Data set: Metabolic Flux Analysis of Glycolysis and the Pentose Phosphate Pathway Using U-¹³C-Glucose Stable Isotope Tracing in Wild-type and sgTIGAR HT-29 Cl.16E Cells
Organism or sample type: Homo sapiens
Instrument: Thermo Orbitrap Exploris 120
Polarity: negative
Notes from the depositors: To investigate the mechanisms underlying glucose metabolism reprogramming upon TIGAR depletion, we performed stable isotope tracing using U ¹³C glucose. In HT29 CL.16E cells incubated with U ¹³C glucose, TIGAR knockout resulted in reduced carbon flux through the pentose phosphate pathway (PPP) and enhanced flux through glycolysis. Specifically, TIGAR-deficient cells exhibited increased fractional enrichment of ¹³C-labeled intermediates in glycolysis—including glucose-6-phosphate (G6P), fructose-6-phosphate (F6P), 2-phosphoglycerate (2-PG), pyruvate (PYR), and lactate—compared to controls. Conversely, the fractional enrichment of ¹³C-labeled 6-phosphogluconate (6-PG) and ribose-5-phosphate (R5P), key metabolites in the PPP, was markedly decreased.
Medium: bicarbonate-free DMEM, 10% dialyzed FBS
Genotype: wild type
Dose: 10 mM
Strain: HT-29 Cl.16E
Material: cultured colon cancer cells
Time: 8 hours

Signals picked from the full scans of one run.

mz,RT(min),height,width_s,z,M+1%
318.130,4.58,7.8e5,2,1,13
223.028,4.58,5.4e5,12,-,-
249.047,4.58,5.4e5,4,-,-
309.068,4.58,4.8e5,4,-,-
559.122,4.58,3.4e5,2,-,-
637.080,4.58,3.3e5,4,-,-
314.110,4.58,3.2e5,2,-,-
395.116,4.58,3.0e5,2,1,12
93.046,4.58,2.7e5,5,-,-
109.041,4.58,1.9e6,2,1,7
101.072,4.58,4.8e5,3,-,-
131.065,4.58,4.3e5,2,-,-
203.021,4.58,4.1e5,3,-,-
563.167,4.58,2.1e5,1,-,-
125.036,4.58,2.0e5,3,-,-
413.053,4.59,6.7e5,4,-,-
391.071,4.59,4.7e5,4,1,17
331.050,4.59,4.5e5,3,-,-
473.074,4.59,4.3e5,4,1,19
577.059,4.59,3.4e5,4,-,-
477.119,4.59,2.7e5,2,1,19
132.068,4.59,2.4e5,3,-,-
641.125,4.59,2.4e5,3,1,26
723.129,4.59,2.3e5,2,-,-
719.083,4.59,2.2e5,3,1,31
829.093,4.59,1.8e5,2,-,-
555.077,4.59,4.7e5,3,-,-
495.056,4.59,4.0e5,4,-,-
743.045,4.59,2.7e5,3,1,24
499.101,4.59,2.0e5,3,-,-
825.048,4.59,1.8e5,4,1,29
85.004,4.62,5.8e5,2,-,-
715.038,4.62,2.0e5,6,-,-
345.016,4.62,2.8e5,5,1,14
551.032,4.62,8.7e5,5,-,-
410.987,4.62,4.3e5,4,-,-
116.973,4.63,6.0e5,4,-,-
119.947,4.63,2.4e5,3,-,-
118.970,4.63,1.9e5,4,-,-
739.000,4.63,4.7e5,4,1,22
821.003,4.63,2.6e5,4,1,22
427.019,4.63,2.4e5,4,1,13
656.997,4.64,6.3e5,4,1,20
633.035,4.64,5.9e5,5,1,20
143.991,4.64,5.6e5,2,-,-
574.994,4.64,5.3e5,4,1,14
509.022,4.64,3.4e5,4,1,12
194.906,4.64,2.0e5,4,-,-
85.004,4.64,3.5e5,1,-,-
492.990,4.64,3.4e5,4,-,-
672.971,4.64,2.4e5,4,1,21
754.973,4.64,1.9e5,4,1,24
223.028,4.65,4.8e5,42,-,-
172.958,4.65,3.4e5,1,-,-
160.936,4.65,2.3e5,3,-,-
154.947,4.66,5.7e5,4,-,-
152.996,4.66,3.1e5,1,-,-
139.043,4.66,4.4e5,1,-,-
77.015,4.66,2.0e5,1,-,-
165.040,4.67,1.3e6,1,1,8
137.036,4.67,6.2e5,2,-,-
171.006,4.67,5.7e5,1,-,-
481.008,4.67,4.9e5,3,-,-
378.152,4.67,2.8e5,2,-,-
645.014,4.67,2.5e5,2,-,-
147.069,4.67,2.4e5,2,-,-
286.102,4.67,2.0e5,2,-,-
104.035,4.67,1.9e5,1,-,-
134.056,4.67,8.0e5,1,-,-
93.046,4.67,4.5e5,3,-,-
563.011,4.67,4.2e5,2,1,25
322.113,4.67,3.6e5,2,-,-
183.061,4.67,3.5e5,3,-,-
85.004,4.67,3.3e5,8,-,-
234.999,4.67,3.1e5,4,-,-
136.052,4.67,3.0e5,4,-,-
331.114,4.67,2.9e5,2,-,-
644.129,4.67,2.6e5,4,1,29
110.072,4.67,2.2e5,4,-,-
317.002,4.67,1.8e5,4,-,-
319.091,4.67,6.5e5,3,-,-
115.042,4.67,5.9e5,1,-,-
562.126,4.67,5.4e5,3,1,21
399.005,4.67,3.4e5,4,-,-
295.102,4.67,2.6e5,2,-,-
155.059,4.67,2.4e5,3,-,-
198.013,4.67,2.0e5,2,-,-
165.040,4.68,1.3e6,3,1,8
89.024,4.68,9.5e5,5,-,-
152.996,4.68,8.5e5,2,-,-
299.097,4.68,7.4e5,2,1,14
480.123,4.68,7.2e5,4,1,22
176.044,4.68,3.9e5,3,-,-
200.068,4.68,3.6e5,3,-,-
253.009,4.68,2.8e5,3,-,-
399.123,4.68,2.4e5,3,-,-
77.015,4.68,2.4e5,2,-,-
265.033,4.68,1.8e5,4,-,-
107.045,4.68,1.1e6,1,-,-
76.031,4.68,9.1e5,1,-,-
95.025,4.68,9.1e5,1,-,-
91.050,4.68,7.2e5,14,-,-
213.049,4.68,6.3e5,2,1,16
168.043,4.68,4.8e5,2,-,-
139.043,4.68,4.7e5,4,-,-
106.042,4.68,3.4e5,1,-,-
819.229,4.68,3.2e5,2,1,33
117.049,4.68,2.4e5,2,-,-
197.022,4.68,2.1e5,3,-,-
574.105,4.68,2.1e5,2,-,-
308.098,4.69,1.5e6,3,1,14
134.056,4.69,1.2e6,2,-,-
272.086,4.69,1.0e6,2,1,20
388.149,4.69,9.6e5,2,1,18
171.006,4.69,8.7e5,2,-,-
655.223,4.69,7.6e5,2,1,27
288.092,4.69,6.3e5,2,-,-
78.959,4.69,6.2e5,3,-,-
116.046,4.69,6.0e5,2,-,-
135.060,4.69,5.3e5,2,-,-
70.030,4.69,4.3e5,2,-,-
92.034,4.69,3.9e5,6,-,-
299.102,4.69,3.7e5,3,-,-
289.095,4.69,3.6e5,2,-,-
116.026,4.69,2.8e5,2,-,-
75.009,4.69,2.7e5,5,-,-
830.322,4.69,2.6e5,2,-,-
153.028,4.69,2.6e5,2,-,-
912.325,4.69,2.4e5,2,1,27
219.034,4.69,2.3e5,2,-,-
656.108,4.69,2.0e5,3,-,-
71.025,4.69,2.0e5,2,-,-
78.958,4.69,2.0e5,2,-,-
573.219,4.69,1.1e6,2,1,20
152.996,4.69,8.3e5,2,-,-
319.127,4.69,7.8e5,2,-,-
737.226,4.69,7.0e5,2,1,26
192.023,4.69,3.5e5,1,-,-
135.030,4.69,3.0e5,5,-,-
117.030,4.69,2.8e5,2,-,-
784.150,4.69,2.6e5,4,-,-
243.077,4.69,2.6e5,2,-,-
324.083,4.69,2.3e5,3,-,-
292.072,4.69,2.1e5,3,-,-
275.097,4.69,1.8e5,3,-,-
274.991,4.69,1.8e5,3,-,-
228.064,4.70,6.3e5,2,-,-
84.045,4.70,3.8e5,2,-,-
257.043,4.70,3.6e5,3,-,-
248.086,4.70,1.9e5,2,-,-
260.077,4.70,1.2e6,2,-,-
186.038,4.70,8.9e5,1,-,-
245.076,4.70,5.8e5,3,1,29
427.087,4.70,5.6e5,5,2,58
253.144,4.70,2.2e5,4,-,-
359.159,4.70,1.9e5,2,-,-
259.074,4.71,1.7e6,2,-,-
72.009,4.71,1.2e6,3,1,4
184.059,4.71,5.0e5,3,-,-
191.019,4.71,3.4e5,1,-,-
209.155,4.71,3.4e5,5,-,-
281.087,4.71,1.6e6,3,-,-
361.138,4.71,1.2e6,2,1,35
203.087,4.71,6.1e5,5,-,-
282.090,4.71,5.8e5,3,-,-
284.097,4.71,5.2e5,3,-,-
364.148,4.71,4.3e5,2,-,-
235.073,4.71,1.8e6,2,-,-
237.080,4.71,8.2e5,2,-,-
424.579,4.71,7.7e5,5,2,41
236.077,4.71,6.6e5,2,-,-
93.046,4.71,2.5e5,2,-,-
283.094,4.71,2.0e5,3,-,-
192.023,4.72,1.1e6,2,-,-
165.040,4.72,7.2e5,2,-,-
191.020,4.72,5.7e5,2,-,-
446.152,4.72,3.9e5,2,1,46
75.028,4.72,3.0e5,3,-,-
144.028,4.72,2.6e5,4,-,-
458.192,4.72,6.6e5,2,1,31
187.042,4.72,3.8e5,4,-,-
461.202,4.72,1.9e5,2,-,-
186.038,4.73,1.2e6,4,-,-
190.016,4.73,1.1e6,3,-,-
377.085,4.73,2.2e5,2,1,17
268.041,4.73,2.1e5,4,-,-
389.126,4.73,1.8e5,2,-,-
161.994,4.73,1.8e5,3,-,-
416.144,4.73,4.5e5,2,-,-
432.048,4.73,2.7e5,4,1,44
520.188,4.74,3.4e5,3,-,-
350.045,4.74,2.6e5,4,1,34
521.192,4.74,2.0e5,2,-,-
514.051,4.74,2.0e5,3,1,39
146.966,4.75,1.7e6,3,-,-
161.045,4.75,2.5e5,1,-,-
90.019,4.75,2.3e5,2,-,-
415.146,4.76,7.4e5,3,-,-
194.906,4.76,3.3e5,3,-,-
87.009,4.76,2.6e5,1,-,-
451.122,4.76,2.0e5,3,-,-
478.141,4.76,8.2e5,3,1,19
475.167,4.76,2.4e5,3,-,-
87.009,4.77,1.6e6,1,-,-
106.042,4.77,6.6e5,1,-,-
125.024,4.77,2.7e5,1,-,-
71.014,4.78,1.9e5,1,-,-
172.022,4.78,1.8e5,3,-,-
90.019,4.78,1.1e6,2,-,-
159.030,4.78,5.9e5,1,-,-
404.105,4.78,3.9e5,6,-,-
286.124,4.78,2.1e5,2,-,-
308.099,4.79,1.6e6,2,1,14
311.109,4.79,1.0e6,2,1,12
106.042,4.79,9.9e5,4,-,-
76.031,4.79,9.4e5,2,-,-
317.129,4.79,6.8e5,2,-,-
367.105,4.79,5.9e5,3,1,15
101.024,4.79,4.5e5,3,-,-
318.132,4.79,3.2e5,2,-,-
92.034,4.79,2.3e5,7,-,-
301.125,4.79,1.8e5,2,-,-
105.039,4.79,1.6e6,1,-,-
99.009,4.79,5.8e5,2,-,-
97.029,4.79,2.9e5,2,-,-
75.009,4.79,2.2e5,3,-,-
93.046,4.79,2.2e5,3,-,-
72.993,4.79,1.9e5,4,-,-
129.019,4.79,1.8e5,3,-,-
359.119,4.80,1.3e6,2,1,13
118.051,4.80,1.1e6,3,-,-
165.040,4.80,9.2e5,3,-,-
125.024,4.80,6.5e5,2,-,-
85.029,4.80,5.8e5,2,-,-
185.076,4.80,4.7e5,2,-,-
71.014,4.80,3.0e5,1,-,-
427.019,4.80,2.6e5,20,-,-
158.939,4.80,2.5e5,4,-,-
133.014,4.80,2.2e5,4,-,-
83.014,4.80,1.9e5,3,-,-
532.983,4.80,1.8e5,19,-,-
201.026,4.80,1.2e6,28,-,-
117.019,4.80,1.0e6,2,1,8
177.041,4.80,7.2e5,3,1,8
551.032,4.80,5.6e5,20,1,17
203.087,4.80,5.5e5,3,-,-
130.087,4.80,3.2e5,15,-,-
672.971,4.80,2.5e5,19,-,-
137.036,4.80,2.5e5,3,-,-
614.986,4.80,2.3e5,18,-,-
696.989,4.80,1.8e5,12,-,-
116.929,4.81,8.6e5,2,-,-
469.029,4.81,6.4e5,20,1,14
633.035,4.81,4.1e5,18,-,-
739.000,4.81,3.6e5,13,-,-
492.990,4.81,3.6e5,19,1,14
88.040,4.81,2.9e5,5,-,-
821.003,4.81,2.4e5,4,-,-
113.024,4.81,2.1e5,3,-,-
89.024,4.81,5.4e5,8,-,-
574.994,4.81,4.9e5,19,-,-
345.015,4.81,3.5e5,20,1,17
509.022,4.81,2.9e5,18,1,18
590.967,4.81,2.6e5,19,1,18
387.026,4.81,9.8e5,21,-,-
656.997,4.81,5.3e5,18,1,21
143.991,4.81,4.9e5,2,-,-
278.981,4.82,3.1e5,4,1,19
116.973,4.83,3.5e5,5,-,-
116.929,4.84,9.0e5,3,-,-
261.029,4.85,2.0e5,3,-,-
116.972,4.86,3.8e5,2,-,-
116.072,4.86,3.3e5,7,-,-
194.906,4.86,7.1e5,4,-,-
217.003,4.86,5.9e5,59,-,-
134.895,4.86,2.2e5,3,-,-
92.034,4.88,1.8e5,3,-,-
134.895,4.88,2.4e5,2,-,-
134.047,4.89,2.3e5,15,-,-
419.578,4.89,1.9e5,4,-,-
194.906,4.90,7.4e5,1,-,-
417.571,4.91,1.9e5,4,2,37
263.013,4.91,1.8e5,20,-,-
328.984,4.92,2.3e5,20,-,-
92.034,4.93,1.8e5,1,-,-
91.050,4.95,4.5e5,5,-,-
134.895,4.95,3.1e5,5,-,-
194.906,4.95,7.7e5,4,-,-
116.973,4.95,4.4e5,8,-,-
143.991,4.96,8.4e5,16,-,-
179.056,4.96,4.8e5,1,-,-
410.987,4.98,4.8e5,20,-,-
201.071,4.98,2.8e5,1,-,-
223.020,4.99,6.0e5,7,-,-
168.025,4.99,3.8e5,2,-,-
116.929,5.00,8.4e5,3,-,-
194.906,5.00,8.0e5,2,-,-
134.895,5.00,3.5e5,2,-,-
89.024,5.00,3.4e5,12,-,-
286.060,5.00,3.2e5,2,1,11
374.083,5.00,2.0e5,3,-,-
292.080,5.00,1.0e6,2,1,3
116.973,5.01,4.2e5,2,-,-
201.026,5.02,1.1e6,2,-,-
194.906,5.02,7.8e5,2,-,-
142.020,5.02,3.0e5,1,-,-
103.004,5.03,1.8e5,3,-,-
142.020,5.05,3.1e5,4,-,-
92.034,5.05,1.9e5,3,-,-
265.033,5.07,3.8e5,4,-,-
119.947,5.07,2.1e5,11,-,-
194.906,5.07,8.4e5,4,-,-
114.056,5.08,2.5e5,4,-,-
140.012,5.09,5.1e5,1,-,-
185.057,5.09,2.8e5,1,-,-
154.062,5.09,1.0e6,5,1,9
542.061,5.09,4.1e5,4,1,19
187.063,5.09,2.5e5,1,-,-
203.023,5.09,2.0e5,38,-,-
91.050,5.10,4.5e5,7,-,-
400.037,5.10,3.1e5,4,1,15
133.014,5.10,2.5e5,2,-,-
420.987,5.10,1.9e5,4,-,-
152.996,5.10,1.4e6,1,-,-
158.046,5.10,2.3e5,2,-,-
555.072,5.10,2.3e5,3,-,-
116.063,5.10,2.1e5,2,-,-
160.053,5.10,1.9e5,2,-,-
338.984,5.10,1.8e5,4,-,-
114.056,5.11,5.9e5,3,-,-
185.057,5.11,5.8e5,2,1,16
697.096,5.11,4.4e5,3,-,-
318.034,5.11,2.0e5,4,-,-
509.045,5.11,1.9e5,2,-,-
770.127,5.11,6.3e5,2,1,18
378.055,5.11,6.2e5,4,-,-
112.052,5.11,5.3e5,7,-,-
467.060,5.11,3.4e5,2,-,-
313.974,5.11,3.3e5,2,-,-
556.165,5.11,3.2e5,3,1,25
130.087,5.11,3.1e5,10,-,-
168.989,5.11,3.0e5,5,-,-
429.104,5.11,2.8e5,2,-,-
195.051,5.11,2.8e5,5,-,-
704.098,5.11,2.6e5,2,-,-
92.034,5.11,2.1e5,7,-,-
1007.165,5.11,1.8e5,2,1,31
152.996,5.12,1.9e6,1,1,4
688.124,5.12,1.7e6,2,1,22
217.059,5.12,1.4e6,2,1,2
78.959,5.12,1.0e6,2,-,-
533.089,5.12,9.8e5,3,1,17
925.162,5.12,8.1e5,2,1,27
615.092,5.12,7.5e5,3,1,20
666.143,5.12,4.6e5,2,1,22
903.181,5.12,4.0e5,2,1,22
215.046,5.12,3.4e5,2,-,-
454.096,5.12,3.1e5,2,-,-
536.064,5.12,2.3e5,2,-,-
78.958,5.12,1.9e5,3,-,-
786.102,5.12,1.9e5,2,-,-
236.031,5.12,4.0e5,3,-,-
852.130,5.12,3.0e5,2,1,26
435.173,5.12,3.0e5,2,-,-
473.068,5.12,2.9e5,3,1,15
771.284,5.12,2.9e5,2,1,13
202.079,5.13,1.0e6,3,1,18
201.071,5.13,7.7e5,4,1,11
203.087,5.13,6.5e5,3,-,-
272.007,5.13,3.8e5,3,-,-
443.141,5.13,2.2e5,3,-,-
688.207,5.13,2.1e5,2,1,31
568.205,5.13,1.2e6,3,1,8
607.184,5.13,1.1e6,2,1,21
580.165,5.13,2.5e5,3,-,-
779.099,5.13,2.4e5,3,-,-
324.094,5.13,2.1e5,2,-,-
154.062,5.13,9.5e5,2,-,-
460.058,5.13,4.8e5,4,1,15
624.064,5.13,2.5e5,4,-,-
502.990,5.13,2.1e5,4,1,18
416.145,5.14,6.3e5,2,-,-
91.050,5.14,4.2e5,2,-,-
154.062,5.15,8.0e5,2,-,-
91.050,5.15,4.0e5,3,-,-
492.991,5.16,2.4e5,5,1,15
119.947,5.16,2.0e5,5,-,-
551.032,5.17,2.6e5,5,-,-
656.997,5.17,2.6e5,4,-,-
116.929,5.18,7.9e5,6,-,-
134.895,5.18,4.2e5,7,-,-
116.972,5.18,3.8e5,3,-,-
633.035,5.18,1.9e5,4,-,-
143.991,5.18,8.0e5,5,1,3
305.023,5.18,7.5e5,5,1,11
387.026,5.18,5.5e5,5,1,13
223.020,5.18,5.0e5,5,1,6
410.987,5.18,3.6e5,5,1,12
328.984,5.18,1.8e5,4,-,-
469.029,5.18,3.3e5,5,1,18
